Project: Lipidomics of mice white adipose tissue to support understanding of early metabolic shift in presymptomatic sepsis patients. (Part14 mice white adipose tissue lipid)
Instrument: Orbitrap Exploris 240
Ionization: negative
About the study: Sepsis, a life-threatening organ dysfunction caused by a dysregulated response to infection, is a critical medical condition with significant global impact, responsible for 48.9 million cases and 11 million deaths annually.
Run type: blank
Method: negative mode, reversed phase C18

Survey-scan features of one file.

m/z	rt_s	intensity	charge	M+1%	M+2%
281.950	579	2.9e4	-	-	-
671.796	579	2.6e4	-	-	-
204.957	580	3.0e4	-	-	-
587.837	580	2.7e4	-	-	-
445.084	580	2.6e4	-	-	-
450.845	580	2.3e4	-	-	-
230.766	581	4.4e4	-	-	-
441.892	581	2.7e4	-	-	-
560.886	581	2.5e4	-	-	-
500.141	581	2.4e4	-	-	-
566.774	581	2.4e4	-	-	-
213.870	582	2.9e4	-	-	-
806.195	582	2.6e4	-	-	-
280.825	583	2.9e4	-	-	-
253.772	583	2.5e4	-	-	-
443.831	583	2.4e4	-	-	-
521.991	583	4.1e4	-	-	-
732.176	583	2.8e4	-	-	-
319.889	584	3.3e4	-	-	-
880.214	584	2.3e4	-	-	-
316.948	585	3.8e4	-	-	-
462.879	585	2.7e4	-	-	-
307.856	585	2.4e4	-	-	-
254.924	585	2.3e4	-	-	-
241.758	585	2.8e4	-	-	-
503.066	585	2.7e4	-	-	-
366.905	586	5.3e4	-	-	-
514.834	586	4.0e4	-	-	-
342.824	586	3.6e4	-	-	-
410.812	587	5.6e4	-	-	-
693.790	587	2.9e4	-	-	-
304.925	587	2.3e4	-	-	-
702.748	588	2.8e4	-	-	-
577.085	589	3.0e4	-	-	-
305.215	589	3.0e4	-	-	-
569.846	589	2.7e4	-	-	-
223.848	590	2.8e4	-	-	-
1025.253	590	2.4e4	-	-	-
736.016	593	2.8e4	-	-	-
525.866	593	2.7e4	-	-	-
686.773	593	3.2e4	-	-	-
755.761	593	2.6e4	-	-	-
423.843	593	2.4e4	-	-	-
564.829	594	2.7e4	-	-	-
585.821	594	2.4e4	-	-	-
441.892	595	3.1e4	-	-	-
748.744	595	2.8e4	-	-	-
511.962	595	2.8e4	-	-	-
880.212	595	2.7e4	-	-	-
556.815	595	2.4e4	-	-	-
328.881	595	2.5e4	-	-	-
285.853	596	6.0e4	-	-	-
343.910	596	4.7e4	-	-	-
293.885	596	4.1e4	-	-	-
262.857	596	4.0e4	-	-	-
252.916	596	3.8e4	-	-	-
304.870	596	3.6e4	-	-	-
680.756	596	3.5e4	1	48	-
223.899	596	3.5e4	-	-	-
204.980	596	3.4e4	-	-	-
612.769	596	3.0e4	-	-	-
331.979	596	3.0e4	-	-	-
304.940	596	3.0e4	-	-	-
367.907	596	2.8e4	-	-	-
390.872	596	2.8e4	-	-	-
314.736	596	2.3e4	-	-	-
634.822	598	2.4e4	-	-	-
544.184	598	2.4e4	-	-	-
222.811	598	4.1e4	-	-	-
712.838	598	2.9e4	-	-	-
437.848	598	2.8e4	-	-	-
589.833	598	2.4e4	-	-	-
810.036	600	2.8e4	-	-	-
203.060	600	2.4e4	-	-	-
634.761	600	2.9e4	-	-	-
518.833	601	3.5e4	-	-	-
385.892	602	2.4e4	-	-	-
436.877	602	2.3e4	-	-	-
238.858	603	3.1e4	-	-	-
393.171	603	2.9e4	-	-	-
806.196	604	2.5e4	-	-	-
566.774	604	2.7e4	-	-	-
696.794	604	2.5e4	-	-	-
784.766	605	2.8e4	-	-	-
560.885	605	2.4e4	-	-	-
684.827	605	2.4e4	-	-	-
233.930	606	2.7e4	-	-	-
576.803	606	3.9e4	-	-	-
755.760	607	3.2e4	-	-	-
355.855	607	2.7e4	-	-	-
309.174	607	2.6e4	-	-	-
234.912	607	2.6e4	-	-	-
280.905	608	3.3e4	-	-	-
251.787	608	2.9e4	-	-	-
424.843	608	2.3e4	-	-	-
603.810	609	2.6e4	-	-	-
506.132	609	2.3e4	-	-	-
503.066	610	2.5e4	-	-	-
657.158	612	2.4e4	-	-	-
253.772	612	2.3e4	-	-	-
